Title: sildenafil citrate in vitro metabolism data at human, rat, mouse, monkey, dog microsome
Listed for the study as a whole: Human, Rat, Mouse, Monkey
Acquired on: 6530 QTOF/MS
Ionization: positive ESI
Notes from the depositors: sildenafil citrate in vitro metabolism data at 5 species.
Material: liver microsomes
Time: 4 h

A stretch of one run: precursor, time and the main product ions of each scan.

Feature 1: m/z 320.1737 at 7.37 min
{[100.058,23], [100.961,18], [108.037,14], [116.919,31], [117.890,8], [118.073,7], [120.954,48], [122.953,12], [125.061,33], [125.101,8], [140.915,39], [140.958,72], [148.920,18], [152.946,27], [152.980,9], [156.958,12], [162.922,13], [164.921,35], [168.902,33], [176.954,29], [182.905,12], [183.911,15], [184.896,100], [186.905,43], [196.969,25], [201.937,38], [202.020,14], [202.912,66], [203.007,7], [203.214,10], [204.029,36], [204.924,22], [205.045,10], [220.926,31], [230.015,9], [308.363,14]}

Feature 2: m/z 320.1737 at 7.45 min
{[100.049,6], [102.939,5], [104.998,16], [109.044,4], [115.041,13], [122.984,33], [134.915,28], [135.003,23], [136.931,24], [140.950,19], [141.011,24], [142.959,6], [149.024,15], [152.866,20], [163.914,10], [168.910,14], [174.128,4], [182.904,34], [184.903,11], [185.846,7], [186.908,26], [186.971,4], [188.927,15], [196.954,6], [197.971,6], [199.932,9], [202.910,100], [204.940,7], [208.916,7], [210.919,4], [216.923,37], [219.882,14], [316.341,4]}

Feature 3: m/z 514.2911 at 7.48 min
{[100.053,100], [117.050,40], [119.106,9], [180.044,9], [185.127,16], [243.874,28], [267.073,35], [272.976,26], [277.197,13], [278.013,11], [280.884,53], [288.866,11], [297.273,8], [302.910,21], [303.120,10], [304.941,11], [312.052,15], [313.384,9], [323.028,42], [327.735,11], [351.840,23], [352.869,11], [380.848,11], [382.278,9], [383.245,9], [400.790,12], [402.941,9], [404.830,9], [418.975,8], [419.891,10], [420.755,9], [439.939,8], [458.846,22], [473.116,8], [485.994,9], [492.367,10]}

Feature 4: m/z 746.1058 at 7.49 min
{[136.065,47], [143.880,4], [150.053,28], [151.061,16], [196.099,11], [204.076,14], [216.076,18], [221.087,9], [252.091,20], [276.063,12], [298.290,4], [302.040,100], [302.249,3], [302.966,8], [303.122,5], [303.336,3], [307.366,4], [312.071,4], [320.060,39], [321.061,5], [326.734,5], [400.025,13], [401.017,24], [401.729,15], [401.790,6], [411.026,4], [422.465,3], [463.162,4], [477.999,4], [498.026,4], [498.873,19], [585.747,17], [589.783,6], [687.592,4], [717.656,9], [719.165,6]}

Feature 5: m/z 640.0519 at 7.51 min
{[119.024,3], [136.063,100], [137.065,11], [232.076,2], [312.060,2], [348.067,2], [377.097,16], [479.739,4]}

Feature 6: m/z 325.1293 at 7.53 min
{[110.976,25], [118.918,8], [118.977,4], [120.948,11], [121.851,5], [122.963,4], [125.008,3], [128.930,29], [134.908,7], [134.946,5], [136.936,12], [138.023,8], [152.910,20], [156.954,5], [161.910,20], [161.963,5], [165.105,17], [165.142,6], [169.869,8], [171.865,10], [176.889,6], [177.035,5], [184.915,25], [188.922,4], [202.909,89], [202.964,12], [203.074,4], [203.172,4], [207.832,8], [220.921,100], [222.925,4], [244.868,11], [246.888,17], [280.342,4], [314.820,34]}

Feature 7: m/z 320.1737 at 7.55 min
{[100.045,15], [101.011,4], [105.084,7], [105.938,4], [120.954,12], [121.067,37], [121.948,5], [122.029,6], [123.940,6], [133.998,19], [140.959,5], [142.884,9], [147.931,19], [150.990,6], [160.810,4], [160.960,28], [162.054,15], [164.915,30], [168.899,24], [169.044,6], [170.111,12], [173.938,8], [174.950,10], [183.912,30], [184.892,30], [184.932,7], [186.978,8], [200.930,36], [202.907,100], [209.246,4], [218.021,28], [220.911,19], [222.881,6], [234.982,5], [242.050,13], [287.283,4]}

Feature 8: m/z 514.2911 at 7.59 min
{[101.951,15], [112.077,100], [141.105,31], [175.021,47], [182.084,43], [216.100,79], [237.123,42], [283.048,15], [300.884,48], [301.014,16], [308.953,47], [315.055,20], [323.275,32], [333.110,38], [334.903,64], [334.945,26], [339.221,28], [340.805,49], [345.651,15], [370.123,34], [381.870,21], [390.830,23], [396.817,61], [414.039,18], [420.351,18], [427.055,18], [431.304,14], [432.359,25], [453.050,18], [455.211,44], [460.819,15], [462.566,20], [463.849,21]}

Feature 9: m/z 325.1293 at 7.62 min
{[102.978,4], [105.070,8], [116.980,5], [120.946,2], [124.939,10], [136.065,12], [140.954,39], [151.919,7], [152.900,4], [157.890,8], [159.900,7], [159.938,2], [160.897,9], [170.100,22], [172.916,13], [184.897,50], [185.882,2], [186.942,3], [190.921,13], [200.913,3], [201.927,10], [202.908,100], [203.770,3], [203.840,2], [204.888,12], [220.923,24], [222.925,6], [224.228,2], [227.860,9], [232.862,5], [240.927,3], [248.823,2], [274.819,3], [280.339,3], [296.264,2], [312.802,7]}

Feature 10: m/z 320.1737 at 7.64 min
{[101.024,11], [101.049,13], [102.947,19], [102.981,8], [115.952,4], [120.952,12], [121.058,13], [142.887,14], [142.920,9], [143.035,7], [146.932,5], [146.969,18], [147.090,4], [153.051,17], [154.949,6], [158.937,6], [160.918,17], [171.881,17], [176.967,5], [182.912,44], [183.036,3], [183.903,6], [186.034,19], [186.919,13], [191.860,8], [194.926,12], [195.984,17], [198.905,5], [200.911,4], [202.911,100], [202.977,15], [203.037,5], [204.927,19], [220.921,30], [220.991,3], [221.808,12]}

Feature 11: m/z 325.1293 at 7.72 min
{[100.007,15], [116.942,5], [122.944,8], [132.964,7], [135.178,3], [136.928,11], [140.947,2], [151.872,3], [152.995,19], [158.082,10], [160.989,9], [166.896,2], [171.214,2], [171.864,2], [179.789,3], [180.926,9], [184.906,18], [184.945,4], [186.910,3], [202.909,100], [203.209,2], [203.899,4], [206.934,6], [209.870,7], [209.910,2], [218.776,2], [220.874,6], [220.916,16], [221.161,4], [229.857,4], [232.859,3], [262.877,9], [263.196,6], [288.790,7]}

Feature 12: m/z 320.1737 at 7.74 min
{[120.039,16], [120.072,3], [121.068,25], [122.948,7], [123.010,2], [134.912,3], [134.954,7], [138.969,5], [140.953,8], [140.991,2], [146.969,12], [149.059,4], [159.026,11], [159.078,12], [160.049,12], [174.896,6], [179.871,6], [180.997,6], [182.913,8], [182.951,6], [184.901,31], [188.933,8], [196.875,17], [199.034,4], [200.926,19], [200.970,3], [202.909,100], [203.030,10], [209.896,6], [216.922,4], [220.926,18], [233.044,3], [242.893,6], [244.906,9], [296.799,3], [304.858,3]}

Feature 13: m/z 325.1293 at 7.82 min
{[100.973,5], [106.949,6], [113.936,2], [118.042,3], [124.069,3], [129.008,3], [136.063,6], [151.904,7], [152.901,16], [162.967,4], [177.879,14], [184.897,26], [189.009,14], [192.888,10], [198.935,18], [200.929,12], [200.967,4], [202.913,100], [203.024,2], [220.922,89], [221.100,3], [244.877,21], [245.092,3], [262.877,5], [264.876,4], [276.818,27], [283.889,3], [309.879,2], [313.845,3], [319.820,7], [319.871,2]}

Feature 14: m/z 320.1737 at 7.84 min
{[100.042,6], [100.990,12], [104.995,28], [112.966,24], [118.148,10], [122.060,12], [125.056,11], [134.970,6], [140.959,12], [150.910,8], [152.032,3], [152.902,16], [158.847,3], [165.006,8], [168.907,7], [179.041,14], [183.905,12], [184.908,42], [184.996,3], [202.910,100], [203.078,3], [205.757,3], [215.870,5], [216.950,4], [218.049,4], [219.117,8], [220.924,12], [226.874,9], [279.247,3], [289.352,3], [302.854,5]}

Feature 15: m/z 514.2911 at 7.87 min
{[100.047,52], [101.077,30], [130.019,9], [142.838,12], [150.057,100], [150.156,8], [188.065,11], [215.128,32], [216.992,21], [268.921,10], [273.875,53], [291.236,10], [333.858,37], [335.869,10], [350.864,25], [362.850,14], [364.826,27], [366.144,8], [380.858,34], [382.312,11], [384.393,9], [384.769,29], [387.974,8], [394.823,16], [396.932,13], [397.709,12], [408.833,24], [409.796,9], [414.425,9], [416.680,9], [422.822,9], [427.092,9], [449.802,20], [468.791,14], [492.001,9], [509.291,9]}

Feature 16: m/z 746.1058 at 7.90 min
{[108.041,29], [117.913,11], [136.059,24], [150.054,27], [178.086,26], [204.069,28], [205.066,16], [222.075,10], [227.988,6], [276.063,12], [294.086,11], [302.047,100], [303.056,8], [304.083,10], [305.357,7], [320.048,25], [342.212,7], [373.087,68], [396.770,7], [398.000,11], [400.054,21], [410.018,40], [411.243,7], [411.987,13], [446.845,7], [454.397,14], [464.980,7], [492.777,16], [517.034,6], [576.023,8], [577.711,7], [579.372,6], [587.330,13], [625.789,6], [658.672,7], [688.664,6]}

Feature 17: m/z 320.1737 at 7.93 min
{[100.050,78], [106.030,30], [113.068,30], [113.126,4], [118.921,22], [120.955,9], [122.931,6], [133.129,8], [138.959,41], [142.905,10], [142.952,18], [145.016,11], [156.965,14], [157.010,20], [159.021,5], [160.962,17], [161.063,13], [167.088,11], [176.046,21], [180.869,6], [182.910,22], [183.915,22], [184.899,100], [185.078,6], [186.908,29], [190.892,24], [191.890,5], [193.064,20], [199.105,14], [202.910,56], [204.033,16], [207.187,5], [219.875,27], [231.026,25], [233.991,4], [262.886,9]}

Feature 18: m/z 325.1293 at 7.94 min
{[103.062,6], [118.915,7], [120.955,31], [127.869,5], [136.949,5], [144.054,10], [148.952,11], [158.879,8], [170.870,28], [176.863,21], [178.880,9], [184.902,55], [189.968,12], [196.962,5], [202.909,82], [203.134,4], [209.929,12], [218.841,4], [219.889,21], [220.924,100], [221.772,10], [222.793,6], [228.882,19], [229.002,3], [233.857,15], [239.230,4], [244.884,20], [262.119,4], [262.892,10], [286.788,7], [291.196,5], [313.132,4], [314.906,4]}

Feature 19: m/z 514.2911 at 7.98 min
{[109.887,8], [113.058,21], [117.047,16], [128.949,8], [136.062,100], [139.053,7], [155.081,95], [172.994,8], [216.923,45], [222.934,31], [253.096,15], [254.985,8], [265.110,18], [272.880,60], [274.925,27], [298.365,7], [300.871,7], [315.171,11], [315.870,6], [318.864,41], [319.875,20], [329.778,8], [331.082,14], [331.864,7], [337.883,22], [354.439,50], [369.825,24], [369.867,11], [388.111,7], [392.867,12], [399.783,9], [439.790,27], [459.099,7], [474.506,9], [500.894,6], [508.878,7]}

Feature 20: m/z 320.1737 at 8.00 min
{[100.856,8], [102.937,31], [114.873,17], [124.943,25], [124.975,7], [125.058,10], [125.835,7], [128.942,43], [129.027,17], [142.950,34], [145.025,44], [151.043,31], [152.958,9], [152.984,7], [159.891,11], [172.911,16], [173.997,9], [177.050,73], [182.911,58], [183.919,9], [184.893,23], [189.054,14], [190.040,6], [200.922,37], [202.916,100], [203.035,36], [204.233,13], [205.060,9], [205.821,13], [220.013,9], [235.031,7], [240.099,9], [300.036,12]}

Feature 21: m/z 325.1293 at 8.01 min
{[106.946,11], [121.107,3], [122.949,8], [132.964,6], [134.914,4], [140.943,5], [144.937,4], [157.887,4], [170.908,5], [171.867,8], [178.904,6], [181.961,3], [184.920,9], [186.917,7], [188.942,4], [195.862,3], [202.909,100], [206.098,2], [220.918,32], [253.842,10], [262.891,7], [275.956,3]}

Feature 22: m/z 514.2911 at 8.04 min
{[100.043,29], [112.940,9], [136.060,31], [174.161,7], [207.149,16], [215.066,34], [225.969,56], [266.999,19], [274.899,100], [275.101,7], [295.086,11], [296.999,17], [298.327,8], [299.022,8], [307.238,18], [321.208,43], [326.783,19], [330.893,20], [334.149,75], [336.864,18], [357.762,50], [373.914,7], [377.780,44], [382.457,10], [384.748,45], [389.253,34], [393.793,41], [397.089,22], [412.164,41], [413.102,7], [419.772,21], [477.687,9]}

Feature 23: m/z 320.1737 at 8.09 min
{[100.045,65], [103.941,35], [103.972,8], [105.069,70], [106.079,10], [121.066,12], [125.058,9], [125.940,52], [129.007,28], [133.895,25], [136.924,10], [140.954,30], [144.910,100], [154.044,8], [177.028,15], [182.908,24], [183.906,26], [186.881,7], [190.939,33], [199.043,30], [202.033,28], [202.912,55], [203.037,21], [208.052,7], [215.209,7], [216.900,23], [217.058,14], [219.961,6], [220.929,31], [224.875,84], [228.045,20], [230.864,14], [231.050,7], [244.880,33], [268.251,7], [270.082,7]}

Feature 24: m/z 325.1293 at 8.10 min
{[110.879,3], [120.085,3], [126.874,6], [162.921,30], [171.867,11], [176.887,6], [184.898,35], [185.060,2], [189.056,3], [202.910,100], [204.922,7], [213.888,2], [214.866,6], [215.865,3], [215.897,3], [220.920,39], [264.879,9], [317.379,4]}

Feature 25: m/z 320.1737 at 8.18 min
{[100.045,93], [101.020,50], [104.900,24], [120.950,34], [134.041,18], [134.961,17], [136.060,20], [144.862,7], [145.906,29], [156.878,11], [160.865,29], [160.982,33], [161.019,9], [161.062,28], [172.903,6], [172.991,36], [182.907,22], [183.912,23], [184.895,49], [186.908,55], [192.918,7], [200.925,8], [200.949,8], [202.912,100], [215.066,15], [215.132,12], [219.043,8], [220.911,10], [224.257,6], [227.121,13], [232.069,58], [246.087,9], [262.883,10], [310.072,7]}

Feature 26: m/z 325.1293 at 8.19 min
{[100.989,6], [101.020,5], [103.004,13], [128.871,9], [131.165,5], [139.908,11], [140.961,2], [146.896,4], [146.985,8], [154.964,7], [159.046,2], [160.005,3], [162.903,22], [162.963,2], [164.896,9], [168.898,9], [171.868,12], [177.091,3], [184.900,21], [184.948,2], [195.900,8], [202.911,100], [203.799,8], [206.064,9], [211.263,2], [220.917,32], [262.887,3], [275.278,2], [280.899,2]}

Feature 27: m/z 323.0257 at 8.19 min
{[102.090,6], [106.995,10], [112.989,7], [114.995,12], [120.952,7], [121.070,3], [133.068,2], [136.928,5], [140.965,4], [149.025,21], [152.921,7], [164.900,12], [164.940,3], [165.047,8], [172.946,3], [178.896,6], [184.898,3], [198.928,8], [200.925,21], [202.909,100], [203.081,2], [204.923,5], [206.053,7], [212.120,5], [217.047,8], [218.036,2], [220.918,38], [221.929,12], [246.874,2]}

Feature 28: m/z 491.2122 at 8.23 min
{[100.103,44], [186.051,55], [196.041,13], [196.823,10], [199.064,8], [202.885,22], [213.246,9], [216.889,33], [225.117,24], [228.983,10], [240.061,42], [255.135,93], [258.864,78], [262.986,20], [265.113,13], [281.104,68], [282.323,9], [283.126,33], [297.132,58], [298.094,51], [300.890,12], [302.868,21], [306.850,15], [309.140,100], [311.155,83], [325.124,14], [342.099,21], [351.100,16], [356.909,14], [378.126,17], [386.267,12], [396.385,9], [415.506,8], [447.181,12], [464.719,24]}

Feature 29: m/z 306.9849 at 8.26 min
{[106.030,31], [115.052,8], [117.999,10], [122.940,23], [127.055,7], [128.946,4], [132.901,16], [135.032,17], [136.928,12], [140.950,27], [142.950,51], [145.030,25], [154.899,4], [156.956,7], [160.958,5], [161.921,4], [162.924,32], [168.899,14], [172.106,19], [175.040,22], [180.920,7], [180.977,6], [188.913,6], [190.034,3], [198.078,7], [198.929,22], [202.086,9], [202.911,100], [203.009,6], [204.174,6], [205.851,6], [211.071,17], [214.070,7], [220.919,21], [229.053,25], [281.864,5]}

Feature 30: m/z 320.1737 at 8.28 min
{[100.878,14], [101.046,55], [118.085,21], [118.120,6], [122.951,12], [136.930,35], [140.963,13], [144.971,35], [150.828,11], [150.882,11], [151.851,11], [154.938,6], [159.071,8], [159.117,14], [168.912,14], [171.024,16], [182.912,17], [183.903,16], [184.896,33], [184.939,9], [194.920,15], [195.083,15], [200.920,32], [202.911,100], [204.804,6], [205.045,31], [210.999,6], [217.049,20], [219.019,20], [220.916,13], [228.040,8], [233.870,16], [238.112,8], [244.869,42], [245.048,6], [313.873,16]}

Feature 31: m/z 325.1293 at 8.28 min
{[106.929,7], [108.960,32], [109.085,2], [120.083,12], [128.871,2], [128.954,3], [129.023,4], [136.878,8], [136.930,7], [140.916,7], [150.911,8], [163.964,5], [183.173,5], [184.896,20], [186.912,3], [196.903,3], [196.959,9], [200.937,5], [202.912,77], [203.206,8], [203.876,4], [204.928,4], [220.919,100], [221.106,2], [222.076,5], [234.939,9], [284.956,2], [291.811,2], [301.788,2]}

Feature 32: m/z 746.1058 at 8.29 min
{[108.042,24], [123.872,3], [136.058,39], [137.051,12], [140.970,5], [150.054,30], [204.057,3], [232.079,9], [245.934,3], [255.005,6], [258.055,4], [263.308,3], [302.045,100], [302.337,3], [303.059,7], [321.043,16], [325.315,5], [336.053,15], [348.080,12], [401.070,8], [403.413,4], [410.030,11], [429.041,25], [467.087,3], [473.247,11], [507.030,4], [515.700,8], [536.719,4], [562.206,4], [576.891,11], [591.486,3], [604.424,4], [646.708,7], [680.852,18], [711.045,10], [727.905,5]}

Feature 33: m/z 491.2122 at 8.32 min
{[100.102,100], [136.067,54], [164.080,15], [197.994,16], [213.115,23], [214.098,26], [216.906,18], [221.855,56], [252.103,21], [253.062,46], [267.863,43], [281.103,54], [283.118,18], [288.855,27], [294.099,33], [300.886,17], [309.133,27], [313.154,13], [325.833,32], [325.879,34], [326.008,19], [352.186,22], [354.842,22], [360.824,54], [360.877,25], [363.856,21], [374.667,16], [377.137,28], [378.127,47], [378.825,19], [385.970,13], [389.075,15], [389.126,12], [432.742,18], [459.740,19], [467.038,59]}

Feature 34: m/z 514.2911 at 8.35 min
{[135.039,9], [136.048,22], [157.961,9], [161.080,100], [172.085,10], [209.155,12], [224.085,19], [249.135,9], [263.129,9], [299.919,10], [303.940,13], [306.924,39], [315.816,58], [320.878,32], [323.822,15], [326.367,10], [347.879,12], [348.413,11], [357.803,68], [358.844,16], [366.825,10], [372.807,26], [376.070,11], [381.797,41], [388.209,10], [420.900,43], [422.826,42], [422.878,12], [438.212,9], [439.302,11], [451.838,24], [466.069,9], [476.182,11], [492.293,9], [493.704,12], [495.869,9]}

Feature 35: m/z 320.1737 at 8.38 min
{[100.055,21], [100.968,16], [105.061,5], [112.969,22], [118.026,5], [120.949,16], [125.069,17], [134.893,8], [134.917,6], [140.948,17], [141.917,15], [146.873,19], [148.964,13], [160.908,23], [169.072,5], [177.991,5], [182.908,15], [183.905,5], [184.870,29], [197.861,75], [198.032,6], [198.936,9], [199.977,10], [202.039,22], [202.913,100], [203.037,14], [220.095,26], [220.141,6], [220.919,19], [242.886,5], [243.897,7], [244.878,9], [258.035,21], [267.736,6]}

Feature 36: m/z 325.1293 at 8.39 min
{[100.965,3], [102.936,6], [115.057,3], [123.056,4], [130.978,8], [135.007,9], [136.058,11], [138.956,5], [140.909,6], [140.952,3], [146.967,4], [160.191,2], [162.125,9], [162.914,3], [166.953,5], [169.879,4], [170.869,27], [173.885,2], [181.105,2], [184.897,42], [202.912,87], [208.925,5], [214.858,5], [220.920,100], [221.101,2], [221.149,2], [222.180,6], [222.990,3], [224.855,5], [224.896,2], [233.886,8], [244.881,10], [264.896,11], [268.218,6], [301.681,2], [306.367,2]}

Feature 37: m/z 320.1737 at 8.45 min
{[104.943,10], [112.963,38], [125.059,42], [129.021,11], [134.914,8], [140.952,29], [145.911,21], [160.913,14], [162.908,8], [170.930,25], [174.128,6], [176.931,4], [177.055,17], [184.900,24], [185.973,11], [186.918,8], [189.985,4], [194.200,5], [196.969,6], [197.094,17], [198.929,15], [202.909,100], [220.921,27], [240.124,4], [242.052,7], [242.883,23], [265.951,4], [317.298,5]}

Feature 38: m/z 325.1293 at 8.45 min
{[108.964,8], [109.044,14], [116.974,8], [134.918,10], [151.907,9], [159.891,8], [162.922,35], [163.071,2], [169.908,4], [171.881,16], [177.895,4], [182.899,9], [182.936,5], [187.911,7], [189.930,3], [196.966,7], [200.921,6], [202.911,100], [213.053,7], [220.056,4], [220.920,51], [222.838,2], [222.900,4], [244.868,2], [267.811,2], [280.884,7]}

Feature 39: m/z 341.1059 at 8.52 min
{[123.083,18], [138.149,3], [144.810,2], [145.049,2], [154.089,6], [156.963,4], [157.918,2], [178.905,5], [180.976,3], [182.016,2], [184.901,21], [186.912,21], [195.994,11], [196.966,15], [202.913,100], [203.085,4], [207.920,5], [215.035,3], [220.911,18], [220.957,3], [224.874,10], [226.841,2], [228.890,10], [232.866,3], [242.879,2], [246.925,9], [248.967,4], [262.886,9], [263.928,2], [304.861,4], [318.269,2]}

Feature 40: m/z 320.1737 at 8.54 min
{[100.051,34], [104.941,17], [114.997,21], [120.953,48], [128.880,46], [140.953,32], [142.945,19], [148.083,9], [154.912,7], [156.950,27], [158.081,10], [160.925,8], [167.887,7], [173.914,46], [180.921,8], [182.909,18], [183.099,14], [183.916,32], [184.907,11], [193.048,24], [200.061,45], [200.923,60], [201.049,12], [202.913,100], [203.083,7], [204.931,18], [233.038,6], [276.905,7], [316.793,22]}
